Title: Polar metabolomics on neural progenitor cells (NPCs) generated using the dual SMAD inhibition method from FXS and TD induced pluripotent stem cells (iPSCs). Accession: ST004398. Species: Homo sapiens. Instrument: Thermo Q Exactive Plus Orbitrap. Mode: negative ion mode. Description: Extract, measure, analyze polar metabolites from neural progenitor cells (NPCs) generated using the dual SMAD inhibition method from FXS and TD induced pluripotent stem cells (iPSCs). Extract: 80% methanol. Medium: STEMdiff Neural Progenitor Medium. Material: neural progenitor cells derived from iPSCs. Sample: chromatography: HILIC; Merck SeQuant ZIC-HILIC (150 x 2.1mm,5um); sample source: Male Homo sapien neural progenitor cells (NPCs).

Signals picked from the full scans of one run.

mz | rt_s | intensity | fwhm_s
130.050 | 372 | 1.3e5 | 13
339.200 | 374 | 1.6e5 | 84
193.072 | 375 | 6.3e5 | 36
84.019 | 375 | 4.9e5 | 17
137.071 | 375 | 2.7e5 | 40
151.069 | 375 | 2.5e5 | 40
181.072 | 375 | 2.4e5 | 20
132.029 | 375 | 2.3e5 | 16
192.088 | 375 | 2.2e5 | 16
167.045 | 375 | 2.1e5 | 20
92.013 | 375 | 2.0e5 | 31
117.019 | 377 | 1.0e6 | 10
113.034 | 377 | 9.5e5 | 37
115.014 | 377 | 9.1e5 | 16
160.062 | 377 | 8.7e5 | 34
147.030 | 377 | 7.8e5 | 36
76.003 | 377 | 7.6e5 | 13
137.046 | 377 | 6.9e5 | 27
104.024 | 377 | 6.8e5 | 17
98.035 | 377 | 6.5e5 | 39
97.003 | 377 | 6.4e5 | 17
76.987 | 377 | 5.1e5 | 27
148.062 | 377 | 4.8e5 | 39
232.084 | 377 | 4.7e5 | 52
100.003 | 377 | 4.6e5 | 39
123.030 | 377 | 4.6e5 | 23
141.029 | 377 | 4.4e5 | 23
168.040 | 377 | 4.3e5 | 23
112.050 | 377 | 4.2e5 | 77
79.029 | 377 | 4.1e5 | 21
190.061 | 377 | 3.8e5 | 48
126.030 | 377 | 3.7e5 | 33
129.029 | 377 | 3.5e5 | 16
136.014 | 377 | 3.5e5 | 34
93.044 | 377 | 3.5e5 | 37
182.056 | 377 | 3.4e5 | 23
149.054 | 377 | 3.4e5 | 51
124.014 | 377 | 3.4e5 | 26
112.003 | 377 | 3.3e5 | 16
99.055 | 377 | 2.8e5 | 66
156.041 | 377 | 2.8e5 | 16
154.025 | 377 | 2.6e5 | 16
207.052 | 377 | 2.6e5 | 29
101.034 | 377 | 2.3e5 | 13
174.030 | 377 | 2.2e5 | 16
151.025 | 377 | 2.1e5 | 16
127.014 | 377 | 1.9e5 | 10
209.067 | 377 | 1.8e5 | 36
142.061 | 377 | 1.8e5 | 9
153.041 | 377 | 1.7e5 | 6
165.066 | 377 | 1.6e5 | 7
122.043 | 377 | 1.6e5 | 17
80.024 | 377 | 1.6e5 | 10
78.958 | 377 | 1.5e5 | 16
165.030 | 377 | 1.4e5 | 6
122.966 | 378 | 2.5e5 | 21
124.058 | 380 | 2.0e5 | 73
195.088 | 380 | 1.9e5 | 7
143.070 | 380 | 1.7e5 | 20
212.075 | 380 | 1.6e5 | 13
320.896 | 380 | 1.2e5 | 31
298.914 | 381 | 2.3e5 | 36
166.025 | 381 | 2.1e5 | 17
257.079 | 381 | 2.0e5 | 37
226.109 | 381 | 1.9e5 | 26
228.931 | 381 | 1.9e5 | 30
194.939 | 381 | 1.5e5 | 14
269.079 | 381 | 1.3e5 | 27
294.993 | 381 | 2.4e5 | 14
162.959 | 382 | 3.4e5 | 40
119.048 | 382 | 2.1e5 | 16
201.041 | 382 | 1.8e5 | 7
372.971 | 382 | 1.8e5 | 14
199.098 | 382 | 1.6e5 | 23
216.088 | 384 | 1.1e6 | 50
184.062 | 384 | 1.1e6 | 50
117.019 | 384 | 1.1e6 | 4
120.019 | 384 | 1.0e6 | 24
210.078 | 384 | 9.9e5 | 50
228.089 | 384 | 8.5e5 | 37
174.077 | 384 | 7.6e5 | 40
204.088 | 384 | 7.2e5 | 34
151.050 | 384 | 6.8e5 | 50
159.030 | 384 | 6.7e5 | 48
156.056 | 384 | 6.7e5 | 48
158.035 | 384 | 6.2e5 | 47
176.082 | 384 | 6.0e5 | 36
169.051 | 384 | 5.6e5 | 46
211.073 | 384 | 5.4e5 | 46
199.062 | 384 | 5.3e5 | 46
185.046 | 384 | 5.3e5 | 17
118.003 | 384 | 5.2e5 | 17
176.057 | 384 | 5.1e5 | 47
241.084 | 384 | 4.9e5 | 26
94.040 | 384 | 4.9e5 | 31
152.995 | 384 | 4.7e5 | 14
180.077 | 384 | 4.6e5 | 48
153.029 | 384 | 4.6e5 | 37
201.089 | 384 | 4.4e5 | 27
182.046 | 384 | 4.3e5 | 19
